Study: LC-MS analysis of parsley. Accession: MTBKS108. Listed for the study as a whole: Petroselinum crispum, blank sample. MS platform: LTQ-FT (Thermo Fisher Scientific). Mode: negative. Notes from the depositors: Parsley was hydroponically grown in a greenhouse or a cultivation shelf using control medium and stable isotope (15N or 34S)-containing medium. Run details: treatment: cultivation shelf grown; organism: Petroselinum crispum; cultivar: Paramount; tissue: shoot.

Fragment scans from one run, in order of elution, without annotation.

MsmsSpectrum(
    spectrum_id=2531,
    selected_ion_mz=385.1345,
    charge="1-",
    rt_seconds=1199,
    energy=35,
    mzs=np.array([339.1825]),
    intensities=np.array([100])
)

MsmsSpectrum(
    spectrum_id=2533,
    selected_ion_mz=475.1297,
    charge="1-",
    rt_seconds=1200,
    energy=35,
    mzs=np.array([176.0637,177.0913,261.1432,341.4151,343.3549,379.7832,384.1432,385.4738,387.0216,391.0798,429.0105,431.0785,456.2950,457.1978]),
    intensities=np.array([36,25,19,22,20,27,55,23,84,26,100,66,27,57])
)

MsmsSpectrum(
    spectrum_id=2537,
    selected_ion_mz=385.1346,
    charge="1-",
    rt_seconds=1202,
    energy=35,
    mzs=np.array([339.1212]),
    intensities=np.array([100])
)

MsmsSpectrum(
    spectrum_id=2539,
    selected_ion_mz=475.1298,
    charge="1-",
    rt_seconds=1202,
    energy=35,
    mzs=np.array([142.9826,293.1505,313.1021,337.3051,342.3484,343.1263,383.2988,385.3282,428.2989,429.1915,431.0303,443.0780,457.2270,457.8633]),
    intensities=np.array([16,11,14,44,20,26,34,11,14,100,17,18,14,12])
)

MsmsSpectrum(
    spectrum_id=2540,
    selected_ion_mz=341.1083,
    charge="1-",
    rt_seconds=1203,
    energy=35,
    mzs=np.array([101.0023,112.9250,118.8428,130.8353,142.9877,179.0127,208.1696,209.1009,235.0760,249.0705,280.7278,295.1552,297.3082,323.2469]),
    intensities=np.array([6,13,9,5,17,100,10,3,20,2,3,52,2,4])
)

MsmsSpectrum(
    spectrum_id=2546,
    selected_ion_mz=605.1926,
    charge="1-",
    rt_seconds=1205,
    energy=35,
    mzs=np.array([214.8861,247.1452,265.0355,283.2245,317.2356,329.1539,397.2785,415.1663,485.2271,511.3842,529.2736,544.4182,573.2544,587.2816]),
    intensities=np.array([4,2,20,14,7,5,13,16,2,3,2,2,100,5])
)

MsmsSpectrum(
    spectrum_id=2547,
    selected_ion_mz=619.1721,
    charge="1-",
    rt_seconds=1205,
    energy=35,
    mzs=np.array([317.2126,411.2287,429.1586,453.1991,471.2191,525.2930,543.2775,569.2477,575.3639,587.2497,601.2791]),
    intensities=np.array([3,6,100,5,35,10,61,6,4,99,28])
)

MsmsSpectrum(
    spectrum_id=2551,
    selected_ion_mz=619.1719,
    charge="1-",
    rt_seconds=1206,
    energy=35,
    mzs=np.array([317.0755,393.1912,411.2723,429.1867,453.2287,471.2833,525.2653,543.3179,569.3330,575.2845,587.2423,601.3374]),
    intensities=np.array([3,2,7,92,7,33,7,51,4,5,100,27])
)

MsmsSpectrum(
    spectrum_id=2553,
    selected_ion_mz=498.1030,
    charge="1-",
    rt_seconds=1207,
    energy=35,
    mzs=np.array([191.0396,248.9633,261.2183,290.1058,304.1042,317.2920,366.2161,393.9293,394.8926,400.2194,432.7875,439.2595,462.4626]),
    intensities=np.array([100,27,34,69,29,11,55,85,16,22,14,19,39])
)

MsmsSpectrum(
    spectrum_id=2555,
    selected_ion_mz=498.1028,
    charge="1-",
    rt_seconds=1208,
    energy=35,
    mzs=np.array([191.1685,192.0017,277.0593,369.3409,388.3109,392.7244,411.6737,462.0016,480.1297]),
    intensities=np.array([100,15,18,47,30,14,35,63,36])
)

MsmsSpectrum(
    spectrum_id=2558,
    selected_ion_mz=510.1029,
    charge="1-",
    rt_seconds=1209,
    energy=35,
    mzs=np.array([202.9688,243.0163,286.2454,306.1876,317.8292,417.3018,465.2122]),
    intensities=np.array([21,2,2,100,12,2,2])
)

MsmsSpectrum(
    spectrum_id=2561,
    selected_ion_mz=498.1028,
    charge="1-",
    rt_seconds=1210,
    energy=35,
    mzs=np.array([191.0197,215.9643,321.8597,426.0753,437.3841,454.5163,462.0106,479.3423,480.2079,481.0374]),
    intensities=np.array([94,13,17,27,6,31,31,21,100,20])
)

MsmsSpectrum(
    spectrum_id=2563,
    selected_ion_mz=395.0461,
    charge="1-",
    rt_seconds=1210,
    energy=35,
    mzs=np.array([242.0769,246.0773,272.2691,280.2007,295.3559,307.3273,309.0543,319.9987,351.0104,377.1135]),
    intensities=np.array([42,32,17,42,52,54,61,17,100,32])
)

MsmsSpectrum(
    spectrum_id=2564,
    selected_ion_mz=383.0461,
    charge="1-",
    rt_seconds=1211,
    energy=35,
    mzs=np.array([155.1385,160.1298,175.0266,191.1585,222.2256,241.3052,251.2010,266.1332,323.1639,337.3864,341.2415,346.0892,364.3743]),
    intensities=np.array([8,2,2,18,15,5,10,12,35,16,100,2,10])
)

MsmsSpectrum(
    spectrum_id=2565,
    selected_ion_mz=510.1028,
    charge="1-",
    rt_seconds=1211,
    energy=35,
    mzs=np.array([191.0191,203.0021,243.0430,254.1818,306.1716,317.9423,423.3251,466.0215]),
    intensities=np.array([4,29,3,2,100,44,3,3])
)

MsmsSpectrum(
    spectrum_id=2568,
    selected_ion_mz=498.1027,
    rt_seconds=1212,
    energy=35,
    mzs=np.array([190.9907,282.0731,306.3587,363.0197,365.7696,368.1136,369.0833,388.2530,391.9790,393.9220,395.2667,415.1912,480.1302,481.3658]),
    intensities=np.array([100,41,12,13,11,18,46,70,38,38,11,26,32,26])
)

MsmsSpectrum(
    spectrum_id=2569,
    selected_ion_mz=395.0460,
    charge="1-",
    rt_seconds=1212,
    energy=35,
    mzs=np.array([129.1451,190.9781,221.0444,235.8954,290.2525,290.9268,319.2538,331.3423,349.2239,351.0043,377.1004]),
    intensities=np.array([18,16,40,34,44,16,32,100,49,29,48])
)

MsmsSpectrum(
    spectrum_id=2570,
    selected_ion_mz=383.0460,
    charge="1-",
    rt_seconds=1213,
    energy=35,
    mzs=np.array([125.1165,190.9992,202.9645,244.1171,255.2413,279.0326,295.2395,297.3049,323.1973,325.3615,336.1150,341.2434,364.9535,365.7154]),
    intensities=np.array([3,64,6,13,6,6,8,7,26,7,5,100,8,3])
)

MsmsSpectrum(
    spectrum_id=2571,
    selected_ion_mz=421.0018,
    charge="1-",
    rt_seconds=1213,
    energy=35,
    mzs=np.array([190.9610]),
    intensities=np.array([100])
)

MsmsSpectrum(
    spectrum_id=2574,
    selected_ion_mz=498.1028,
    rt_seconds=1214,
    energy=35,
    mzs=np.array([190.9008,215.1118,281.2047,336.3802,349.1879,365.9658,381.2529,393.0711,394.1120,409.7525,435.9541,438.2789,453.6672,480.4011]),
    intensities=np.array([34,16,48,23,16,12,100,23,11,11,11,10,26,85])
)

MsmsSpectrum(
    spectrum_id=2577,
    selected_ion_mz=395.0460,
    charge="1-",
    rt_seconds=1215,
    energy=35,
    mzs=np.array([191.0650,225.0296,232.2452,261.2281,294.9582,305.2566,322.9633,330.9793,333.0291,334.8531,349.0824,351.1662,365.2672,377.2671]),
    intensities=np.array([3,3,3,4,3,6,3,4,7,20,100,6,3,7])
)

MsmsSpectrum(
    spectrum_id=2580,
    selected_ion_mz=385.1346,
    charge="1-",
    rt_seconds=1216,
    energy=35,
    mzs=np.array([339.1412]),
    intensities=np.array([100])
)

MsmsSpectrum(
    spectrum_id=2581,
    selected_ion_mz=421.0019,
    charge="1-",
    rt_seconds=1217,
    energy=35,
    mzs=np.array([191.0096,403.0399]),
    intensities=np.array([100,3])
)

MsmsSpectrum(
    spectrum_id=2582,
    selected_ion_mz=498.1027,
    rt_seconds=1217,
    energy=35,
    mzs=np.array([190.9841,317.1958,318.9741,322.2828,381.1183,392.2732,409.8976,414.2357,437.1324,452.3224,453.9995,479.5473,480.2877,481.0907]),
    intensities=np.array([15,14,24,15,31,27,23,22,91,13,100,25,25,53])
)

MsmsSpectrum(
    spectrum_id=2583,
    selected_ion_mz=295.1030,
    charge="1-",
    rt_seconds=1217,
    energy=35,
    mzs=np.array([84.9455,96.9201,101.0199,113.0333,114.9985,118.8884,124.9289,130.8647,132.9176,149.0590,160.9677,249.2025,251.1567,277.1540]),
    intensities=np.array([6,8,52,64,59,68,8,11,100,4,8,7,9,7])
)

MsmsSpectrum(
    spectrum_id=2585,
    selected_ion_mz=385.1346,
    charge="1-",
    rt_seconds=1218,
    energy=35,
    mzs=np.array([339.2449]),
    intensities=np.array([100])
)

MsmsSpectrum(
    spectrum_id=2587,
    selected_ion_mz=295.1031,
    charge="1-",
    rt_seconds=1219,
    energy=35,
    mzs=np.array([87.0419,88.9786,100.9665,112.9344,114.9720,118.9511,130.9214,133.0482,142.9509,148.9749,160.9970,248.9106,251.1672,277.1364]),
    intensities=np.array([7,57,63,42,48,59,11,100,20,9,9,8,8,9])
)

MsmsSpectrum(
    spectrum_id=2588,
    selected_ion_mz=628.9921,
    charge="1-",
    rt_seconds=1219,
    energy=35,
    mzs=np.array([235.0600,295.2297,437.0082,451.1531,467.0046,511.0661,512.3397,523.0261,526.0695,557.8668,568.3129,582.2524,591.9940,611.0981]),
    intensities=np.array([8,100,76,9,15,22,19,13,11,9,13,17,15,18])
)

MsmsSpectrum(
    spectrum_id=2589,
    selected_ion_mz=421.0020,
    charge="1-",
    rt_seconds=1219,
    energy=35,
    mzs=np.array([190.9610,316.9677,402.4127,403.0286]),
    intensities=np.array([100,3,3,5])
)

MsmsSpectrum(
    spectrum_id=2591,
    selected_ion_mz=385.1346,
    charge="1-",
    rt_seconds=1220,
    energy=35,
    mzs=np.array([339.2013]),
    intensities=np.array([100])
)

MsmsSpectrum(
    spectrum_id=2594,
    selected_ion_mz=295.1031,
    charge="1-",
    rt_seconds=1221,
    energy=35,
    mzs=np.array([88.9026,96.9843,101.0097,112.9662,114.9413,118.9693,131.0651,132.9992,143.0272,148.9881,160.9821,178.9333,249.0464,251.2218]),
    intensities=np.array([30,8,35,44,43,55,11,100,16,6,7,9,9,12])
)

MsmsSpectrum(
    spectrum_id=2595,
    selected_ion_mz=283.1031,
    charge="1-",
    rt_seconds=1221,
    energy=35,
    mzs=np.array([237.0504]),
    intensities=np.array([100])
)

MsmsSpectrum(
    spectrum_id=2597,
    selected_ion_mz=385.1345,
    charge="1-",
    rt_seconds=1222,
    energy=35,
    mzs=np.array([339.1564]),
    intensities=np.array([100])
)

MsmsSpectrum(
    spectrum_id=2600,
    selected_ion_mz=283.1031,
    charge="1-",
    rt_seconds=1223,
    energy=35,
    mzs=np.array([237.0890]),
    intensities=np.array([100])
)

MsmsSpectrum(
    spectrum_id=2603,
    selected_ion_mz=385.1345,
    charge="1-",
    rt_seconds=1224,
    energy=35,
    mzs=np.array([339.1351]),
    intensities=np.array([100])
)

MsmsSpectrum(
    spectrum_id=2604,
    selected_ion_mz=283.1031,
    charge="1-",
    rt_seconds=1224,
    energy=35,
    mzs=np.array([237.1279]),
    intensities=np.array([100])
)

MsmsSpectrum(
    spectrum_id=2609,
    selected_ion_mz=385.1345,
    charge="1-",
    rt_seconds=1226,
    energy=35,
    mzs=np.array([339.1713]),
    intensities=np.array([100])
)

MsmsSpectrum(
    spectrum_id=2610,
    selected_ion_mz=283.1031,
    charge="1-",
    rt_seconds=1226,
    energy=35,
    mzs=np.array([237.0452]),
    intensities=np.array([100])
)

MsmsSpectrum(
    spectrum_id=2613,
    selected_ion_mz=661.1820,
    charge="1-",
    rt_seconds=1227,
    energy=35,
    mzs=np.array([411.1443,435.1884,453.2387,471.2231,495.2053,513.2125,567.3101,569.2232,585.2658,601.3292,611.3340,619.3434,629.2335,643.3199]),
    intensities=np.array([4,5,9,65,6,19,11,2,42,11,2,10,100,29])
)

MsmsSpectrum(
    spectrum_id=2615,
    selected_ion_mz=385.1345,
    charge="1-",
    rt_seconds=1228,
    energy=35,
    mzs=np.array([339.1981]),
    intensities=np.array([100])
)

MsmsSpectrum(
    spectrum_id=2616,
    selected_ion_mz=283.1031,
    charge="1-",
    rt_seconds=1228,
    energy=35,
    mzs=np.array([237.0498]),
    intensities=np.array([100])
)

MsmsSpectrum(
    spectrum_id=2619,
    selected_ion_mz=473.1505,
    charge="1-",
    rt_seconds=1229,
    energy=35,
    mzs=np.array([133.0878,205.0858,295.2740,299.0420,341.3867,342.0832,381.1869,383.2886,401.0908,427.1142,429.2458,437.4101,453.1898,455.2656]),
    intensities=np.array([51,13,38,14,13,17,17,17,20,100,12,11,44,32])
)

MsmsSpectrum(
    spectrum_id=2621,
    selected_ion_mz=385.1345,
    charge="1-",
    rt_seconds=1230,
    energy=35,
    mzs=np.array([339.1653]),
    intensities=np.array([100])
)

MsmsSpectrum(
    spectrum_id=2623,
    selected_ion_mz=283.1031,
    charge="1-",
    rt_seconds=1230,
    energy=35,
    mzs=np.array([237.0745]),
    intensities=np.array([100])
)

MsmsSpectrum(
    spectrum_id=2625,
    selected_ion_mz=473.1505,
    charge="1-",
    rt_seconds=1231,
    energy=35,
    mzs=np.array([133.0034,203.0705,295.2203,343.2299,353.0438,356.9770,383.1612,387.1626,388.8755,411.5061,427.0497,453.3034,454.2096,454.9734]),
    intensities=np.array([73,12,14,10,19,10,16,12,16,26,100,22,18,42])
)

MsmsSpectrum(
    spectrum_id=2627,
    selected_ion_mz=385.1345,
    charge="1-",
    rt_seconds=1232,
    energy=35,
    mzs=np.array([339.1573]),
    intensities=np.array([100])
)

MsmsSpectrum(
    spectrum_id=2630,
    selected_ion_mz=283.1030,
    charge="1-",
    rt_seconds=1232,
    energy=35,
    mzs=np.array([237.0842]),
    intensities=np.array([100])
)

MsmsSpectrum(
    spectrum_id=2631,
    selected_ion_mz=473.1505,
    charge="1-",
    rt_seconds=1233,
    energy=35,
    mzs=np.array([133.0311,337.0703,341.2260,343.4074,352.9877,370.1043,387.3204,427.0616,429.3670,453.1420,454.3587,455.1822,456.1778,457.5116]),
    intensities=np.array([94,12,11,13,22,12,26,100,18,20,16,51,24,16])
)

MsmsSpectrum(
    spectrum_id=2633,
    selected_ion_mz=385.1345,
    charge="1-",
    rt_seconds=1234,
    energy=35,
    mzs=np.array([339.1527]),
    intensities=np.array([100])
)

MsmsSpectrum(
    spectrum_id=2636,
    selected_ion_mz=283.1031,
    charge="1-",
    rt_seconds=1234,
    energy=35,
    mzs=np.array([237.0693,268.1022]),
    intensities=np.array([100,2])
)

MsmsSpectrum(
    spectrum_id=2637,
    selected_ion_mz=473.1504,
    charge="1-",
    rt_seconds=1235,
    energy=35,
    mzs=np.array([132.9665,296.1927,311.0390,337.2379,342.2009,343.2176,383.3462,389.0407,397.6986,409.0957,427.0507,453.0403,454.0293,455.3733]),
    intensities=np.array([71,11,11,7,11,31,12,9,14,9,100,33,9,19])
)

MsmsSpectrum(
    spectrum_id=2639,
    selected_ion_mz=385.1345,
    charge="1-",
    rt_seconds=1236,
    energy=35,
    mzs=np.array([339.1766]),
    intensities=np.array([100])
)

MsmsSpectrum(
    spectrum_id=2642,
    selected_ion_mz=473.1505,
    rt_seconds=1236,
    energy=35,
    mzs=np.array([132.9587,202.9323,299.2623,339.0674,342.2413,343.2227,357.0376,386.9926,388.7162,424.9064,427.0166,429.1121,453.0092,455.1207]),
    intensities=np.array([100,26,24,17,35,17,10,38,28,14,94,26,37,75])
)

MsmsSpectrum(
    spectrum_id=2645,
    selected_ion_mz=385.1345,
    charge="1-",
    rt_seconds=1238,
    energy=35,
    mzs=np.array([339.1835]),
    intensities=np.array([100])
)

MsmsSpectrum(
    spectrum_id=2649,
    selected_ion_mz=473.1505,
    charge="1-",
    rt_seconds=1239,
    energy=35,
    mzs=np.array([133.0887,233.1110,285.1593,310.8730,339.3467,341.2164,342.2472,343.1462,353.3031,385.0665,426.1488,427.2227,453.2232,455.1223]),
    intensities=np.array([75,9,12,10,21,17,9,40,11,12,13,47,28,100])
)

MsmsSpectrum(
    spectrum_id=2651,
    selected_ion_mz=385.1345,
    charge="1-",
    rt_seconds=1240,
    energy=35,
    mzs=np.array([339.1301]),
    intensities=np.array([100])
)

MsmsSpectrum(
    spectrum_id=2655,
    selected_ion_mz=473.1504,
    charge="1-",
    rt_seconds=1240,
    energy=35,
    mzs=np.array([133.0072,269.2473,298.2195,340.3035,341.2637,342.3021,343.3154,359.9378,383.4021,388.3365,427.0365,429.1681,453.3543,455.3100]),
    intensities=np.array([100,11,15,18,52,14,25,11,33,19,93,13,22,25])
)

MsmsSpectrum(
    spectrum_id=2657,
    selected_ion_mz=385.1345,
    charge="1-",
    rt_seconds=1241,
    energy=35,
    mzs=np.array([339.1701]),
    intensities=np.array([100])
)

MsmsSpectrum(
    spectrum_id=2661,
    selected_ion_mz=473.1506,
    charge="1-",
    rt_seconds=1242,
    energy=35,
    mzs=np.array([133.1429,333.0948,339.0148,341.1736,342.3777,343.2010,353.1590,359.0373,375.8057,383.0795,387.1610,388.8135,427.0969,455.0268]),
    intensities=np.array([100,8,12,30,12,26,13,11,21,22,57,15,36,81])
)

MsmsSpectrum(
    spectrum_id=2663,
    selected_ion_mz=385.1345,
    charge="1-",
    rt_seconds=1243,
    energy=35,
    mzs=np.array([339.1451]),
    intensities=np.array([100])
)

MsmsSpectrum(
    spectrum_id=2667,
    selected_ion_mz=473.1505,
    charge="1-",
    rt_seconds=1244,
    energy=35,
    mzs=np.array([132.9636,164.9852,190.9653,275.1848,295.3132,311.0815,341.0986,342.1671,357.2690,383.4286,387.3637,427.1173,428.3364,455.2769]),
    intensities=np.array([100,10,12,12,9,30,35,17,22,37,12,52,9,90])
)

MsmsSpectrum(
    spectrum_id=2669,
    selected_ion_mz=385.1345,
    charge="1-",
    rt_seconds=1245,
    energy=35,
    mzs=np.array([339.1749]),
    intensities=np.array([100])
)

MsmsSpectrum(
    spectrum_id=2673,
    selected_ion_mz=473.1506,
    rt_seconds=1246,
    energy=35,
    mzs=np.array([132.9498,143.1585,225.1153,338.9910,341.0456,342.0233,343.2631,383.1464,387.0243,426.9862,429.4929,437.2693,453.0867,454.9850]),
    intensities=np.array([75,13,26,8,25,37,20,79,13,100,8,7,42,27])
)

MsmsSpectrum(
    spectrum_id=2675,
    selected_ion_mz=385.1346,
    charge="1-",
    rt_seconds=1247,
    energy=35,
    mzs=np.array([339.1522]),
    intensities=np.array([100])
)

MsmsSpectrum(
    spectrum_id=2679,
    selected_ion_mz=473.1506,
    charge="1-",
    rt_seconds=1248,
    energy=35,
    mzs=np.array([132.9065,341.1427,342.2312,343.1897,381.1491,383.2104,385.3502,387.0878,427.1595,428.3349,430.4020,437.2430,453.2221,454.8455]),
    intensities=np.array([57,22,15,28,16,100,7,39,15,13,6,10,32,8])
)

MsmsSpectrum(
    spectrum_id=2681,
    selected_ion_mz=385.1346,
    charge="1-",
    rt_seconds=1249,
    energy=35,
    mzs=np.array([339.1785]),
    intensities=np.array([100])
)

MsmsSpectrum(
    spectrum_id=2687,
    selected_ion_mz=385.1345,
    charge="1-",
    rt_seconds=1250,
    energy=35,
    mzs=np.array([339.1548]),
    intensities=np.array([100])
)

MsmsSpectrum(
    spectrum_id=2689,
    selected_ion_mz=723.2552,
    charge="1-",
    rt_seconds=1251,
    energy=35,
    mzs=np.array([383.2486,703.4100]),
    intensities=np.array([100,8])
)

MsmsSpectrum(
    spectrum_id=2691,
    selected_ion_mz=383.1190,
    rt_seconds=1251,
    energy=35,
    mzs=np.array([112.8765,128.8795,156.9670,160.9999,175.0380,207.1364,247.1914,265.2300,321.2568,323.1623,337.3048,341.2748,347.2062,365.2221]),
    intensities=np.array([64,6,16,15,35,100,11,8,25,52,8,10,13,65])
)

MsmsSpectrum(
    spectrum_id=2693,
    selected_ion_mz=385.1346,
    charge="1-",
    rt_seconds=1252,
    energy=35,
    mzs=np.array([339.1906]),
    intensities=np.array([100])
)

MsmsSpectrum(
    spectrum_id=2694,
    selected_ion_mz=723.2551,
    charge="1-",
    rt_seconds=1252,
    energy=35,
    mzs=np.array([383.1580,703.5355]),
    intensities=np.array([100,7])
)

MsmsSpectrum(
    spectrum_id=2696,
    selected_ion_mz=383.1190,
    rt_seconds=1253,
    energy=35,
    mzs=np.array([112.9178,125.0301,129.0650,156.9581,158.9828,160.9842,175.0835,207.0394,265.2067,307.1177,321.2214,323.1513,347.2837,365.1815]),
    intensities=np.array([52,5,5,18,9,22,51,100,10,9,30,77,7,95])
)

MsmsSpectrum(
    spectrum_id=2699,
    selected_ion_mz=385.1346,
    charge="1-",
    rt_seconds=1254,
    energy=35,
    mzs=np.array([339.1695]),
    intensities=np.array([100])
)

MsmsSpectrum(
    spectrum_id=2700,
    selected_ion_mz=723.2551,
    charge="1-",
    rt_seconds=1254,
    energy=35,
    mzs=np.array([383.2715,703.3655]),
    intensities=np.array([100,8])
)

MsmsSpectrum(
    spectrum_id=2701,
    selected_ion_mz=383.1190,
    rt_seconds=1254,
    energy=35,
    mzs=np.array([110.9317,112.9952,128.9413,156.9692,161.0011,174.9653,207.0956,247.1312,265.0693,303.0341,321.2382,323.0732,347.1835,365.1907]),
    intensities=np.array([4,51,6,17,21,27,89,4,4,4,30,57,5,100])
)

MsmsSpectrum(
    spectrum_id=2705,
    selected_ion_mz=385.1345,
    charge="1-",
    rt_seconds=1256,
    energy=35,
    mzs=np.array([339.1540]),
    intensities=np.array([100])
)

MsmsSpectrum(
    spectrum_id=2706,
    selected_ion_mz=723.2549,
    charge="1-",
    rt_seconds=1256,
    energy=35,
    mzs=np.array([383.2789,703.3697]),
    intensities=np.array([100,10])
)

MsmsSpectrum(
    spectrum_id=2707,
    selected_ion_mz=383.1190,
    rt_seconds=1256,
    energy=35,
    mzs=np.array([113.0457,128.9939,157.0565,161.0795,174.9429,192.9769,207.1099,265.1482,303.1664,307.1420,321.1687,323.0828,347.1445,365.1931]),
    intensities=np.array([49,5,11,22,30,4,93,10,4,4,18,69,8,100])
)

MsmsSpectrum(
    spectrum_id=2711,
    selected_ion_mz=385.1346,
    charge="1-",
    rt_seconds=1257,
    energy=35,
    mzs=np.array([339.1783]),
    intensities=np.array([100])
)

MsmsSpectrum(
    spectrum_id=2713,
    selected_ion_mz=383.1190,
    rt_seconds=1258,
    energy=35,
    mzs=np.array([113.0563,115.0441,128.9517,156.9088,158.9244,160.9656,174.9850,207.0989,265.1839,307.2733,321.2688,323.0874,347.3462,365.2773]),
    intensities=np.array([40,4,5,13,4,10,41,88,8,5,30,58,7,100])
)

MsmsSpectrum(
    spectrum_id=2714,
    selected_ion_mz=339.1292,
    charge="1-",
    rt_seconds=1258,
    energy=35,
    mzs=np.array([160.9218,207.1058]),
    intensities=np.array([9,100])
)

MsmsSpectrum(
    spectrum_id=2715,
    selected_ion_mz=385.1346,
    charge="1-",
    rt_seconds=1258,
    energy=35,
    mzs=np.array([339.3439,340.1587]),
    intensities=np.array([11,100])
)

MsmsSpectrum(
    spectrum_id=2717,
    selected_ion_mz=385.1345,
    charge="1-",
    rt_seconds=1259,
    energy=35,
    mzs=np.array([339.2350]),
    intensities=np.array([100])
)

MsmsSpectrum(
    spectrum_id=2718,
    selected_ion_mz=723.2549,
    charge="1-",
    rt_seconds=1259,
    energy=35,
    mzs=np.array([383.1690,703.3331]),
    intensities=np.array([100,7])
)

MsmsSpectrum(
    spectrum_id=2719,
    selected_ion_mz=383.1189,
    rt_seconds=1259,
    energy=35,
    mzs=np.array([112.9297,128.9882,131.1416,142.8276,156.9882,161.0709,174.9858,207.1632,247.1090,321.1854,323.2196,337.1767,347.2068,365.1490]),
    intensities=np.array([40,7,4,4,13,17,32,92,8,31,75,4,10,100])
)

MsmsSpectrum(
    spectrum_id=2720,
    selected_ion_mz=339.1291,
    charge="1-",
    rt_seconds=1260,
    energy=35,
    mzs=np.array([160.9680,207.1482,233.1291]),
    intensities=np.array([9,100,2])
)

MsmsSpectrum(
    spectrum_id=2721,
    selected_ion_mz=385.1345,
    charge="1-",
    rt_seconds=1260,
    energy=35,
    mzs=np.array([339.2964,340.1569]),
    intensities=np.array([10,100])
)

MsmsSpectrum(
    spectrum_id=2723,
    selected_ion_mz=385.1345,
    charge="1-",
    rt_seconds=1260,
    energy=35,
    mzs=np.array([339.1487]),
    intensities=np.array([100])
)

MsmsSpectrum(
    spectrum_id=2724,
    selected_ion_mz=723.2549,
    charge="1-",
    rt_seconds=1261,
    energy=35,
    mzs=np.array([383.1559,591.3011,703.4061]),
    intensities=np.array([100,3,14])
)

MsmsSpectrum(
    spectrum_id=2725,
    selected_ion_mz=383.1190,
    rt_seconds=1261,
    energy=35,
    mzs=np.array([112.9901,128.9624,142.9604,156.9749,160.8849,175.0177,207.1016,247.0716,264.9421,277.0060,303.3344,321.2447,323.1955,365.2424]),
    intensities=np.array([40,6,4,20,10,27,93,4,8,6,7,28,69,100])
)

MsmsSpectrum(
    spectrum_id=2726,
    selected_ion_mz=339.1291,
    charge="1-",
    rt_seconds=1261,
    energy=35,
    mzs=np.array([161.0640,207.0481,293.0201]),
    intensities=np.array([9,100,2])
)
